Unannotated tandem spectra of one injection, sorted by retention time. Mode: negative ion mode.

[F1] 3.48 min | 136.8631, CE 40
| mass/charge | Relative |
| ---: | ---: |
| 90.1214 | 1 |
| 92.9202 | 3 |
| 93.0348 | 3 |
| 93.0456 | 4 |
| 117.9142 | 1 |
| 136.8629 | 100 |

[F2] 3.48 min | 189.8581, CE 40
| mass/charge | Relative |
| ---: | ---: |
| 61.9883 | 23 |
| 94.9628 | 4 |
| 143.8652 | 100 |
| 145.9424 | 5 |
| 161.8764 | 18 |
| 189.8578 | 19 |

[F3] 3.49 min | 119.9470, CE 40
| mass/charge | Relative |
| ---: | ---: |
| 61.9884 | 100 |
| 93.0204 | 9 |
| 119.9468 | 21 |

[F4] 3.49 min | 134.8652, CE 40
| mass/charge | Relative |
| ---: | ---: |
| 66.0096 | 1 |
| 86.1209 | 1 |
| 134.8654 | 100 |

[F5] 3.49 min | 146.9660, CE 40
| mass/charge | Relative |
| ---: | ---: |
| 61.9884 | 100 |
| 146.9660 | 7 |

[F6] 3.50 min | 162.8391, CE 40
| mass/charge | Relative |
| ---: | ---: |
| 61.9883 | 5 |
| 118.9926 | 100 |
| 162.8392 | 57 |

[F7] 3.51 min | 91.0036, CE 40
| mass/charge | Relative |
| ---: | ---: |
| 44.9982 | 100 |

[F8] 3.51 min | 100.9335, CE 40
| mass/charge | Relative |
| ---: | ---: |
| 83.9313 | 1 |
| 100.9336 | 100 |

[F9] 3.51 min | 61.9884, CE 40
| mass/charge | Relative |
| ---: | ---: |
| 61.9884 | 100 |

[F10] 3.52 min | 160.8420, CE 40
| mass/charge | Relative |
| ---: | ---: |
| 51.7827 | 3 |
| 113.4902 | 3 |
| 116.9287 | 6 |
| 160.8422 | 100 |

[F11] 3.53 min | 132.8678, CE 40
| mass/charge | Relative |
| ---: | ---: |
| 68.9957 | 1 |
| 71.0140 | 5 |
| 72.9933 | 1 |
| 115.0038 | 7 |
| 132.8679 | 100 |

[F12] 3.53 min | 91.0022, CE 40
| mass/charge | Relative |
| ---: | ---: |
| 44.9982 | 95 |
| 46.0016 | 100 |

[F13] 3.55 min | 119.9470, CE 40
| mass/charge | Relative |
| ---: | ---: |
| 61.9884 | 100 |
| 93.0208 | 6 |
| 119.9470 | 16 |

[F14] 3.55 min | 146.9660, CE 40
| mass/charge | Relative |
| ---: | ---: |
| 61.9884 | 100 |
| 146.9660 | 7 |

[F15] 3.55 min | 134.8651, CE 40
| mass/charge | Relative |
| ---: | ---: |
| 134.8654 | 100 |
| 134.8944 | 37 |

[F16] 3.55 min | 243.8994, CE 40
| mass/charge | Relative |
| ---: | ---: |
| 61.9884 | 100 |
| 197.9069 | 21 |
| 202.0789 | 67 |
| 203.0825 | 11 |
| 243.8995 | 31 |

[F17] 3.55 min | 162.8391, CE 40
| mass/charge | Relative |
| ---: | ---: |
| 61.9883 | 8 |
| 118.9926 | 100 |
| 162.8392 | 28 |

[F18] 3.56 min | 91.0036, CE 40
| mass/charge | Relative |
| ---: | ---: |
| 44.9982 | 100 |

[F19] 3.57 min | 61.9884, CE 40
| mass/charge | Relative |
| ---: | ---: |
| 61.9884 | 100 |

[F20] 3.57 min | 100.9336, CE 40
| mass/charge | Relative |
| ---: | ---: |
| 83.9308 | 1 |
| 100.9336 | 100 |

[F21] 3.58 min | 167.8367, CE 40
| mass/charge | Relative |
| ---: | ---: |
| 132.8679 | 100 |
| 167.8367 | 36 |

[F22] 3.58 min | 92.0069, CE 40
| mass/charge | Relative |
| ---: | ---: |
| 44.9982 | 93 |
| 46.0016 | 100 |

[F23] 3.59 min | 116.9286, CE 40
| mass/charge | Relative |
| ---: | ---: |
| 73.0298 | 1 |
| 89.0248 | 1 |
| 99.9259 | 13 |
| 116.9286 | 100 |

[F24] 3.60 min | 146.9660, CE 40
| mass/charge | Relative |
| ---: | ---: |
| 61.9884 | 100 |
| 146.9660 | 7 |

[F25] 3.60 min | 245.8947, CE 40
| mass/charge | Relative |
| ---: | ---: |
| 61.9884 | 100 |
| 199.9019 | 22 |
| 202.0790 | 72 |
| 203.0829 | 12 |
| 245.8953 | 33 |

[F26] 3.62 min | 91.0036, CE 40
| mass/charge | Relative |
| ---: | ---: |
| 44.9982 | 100 |

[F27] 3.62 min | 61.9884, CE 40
| mass/charge | Relative |
| ---: | ---: |
| 61.9884 | 100 |

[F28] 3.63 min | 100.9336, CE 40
| mass/charge | Relative |
| ---: | ---: |
| 83.9311 | 1 |
| 100.9336 | 100 |

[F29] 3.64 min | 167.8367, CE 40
| mass/charge | Relative |
| ---: | ---: |
| 132.8678 | 100 |
| 167.8366 | 29 |

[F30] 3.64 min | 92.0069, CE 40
| mass/charge | Relative |
| ---: | ---: |
| 44.9982 | 88 |
| 46.0016 | 100 |

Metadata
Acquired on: Thermo Orbitrap Exploris 240
Study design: Gastrolobium bilobum plants were studied to find the biosynthetic pathway leading to fluoroacetate. Plants were grown with or without sodium fluoride or fed 13C-labelled precursors, and different tissues were extracted and analysed by untargeted HILIC LC-MS.
Run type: pooled QC
Run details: tissue factor: Pooled Sample; material: Plant; chromatography: HILIC; Acquity BEH (50 mm length × 2.1 mm i.d. 1.7 µm particle size)
Study: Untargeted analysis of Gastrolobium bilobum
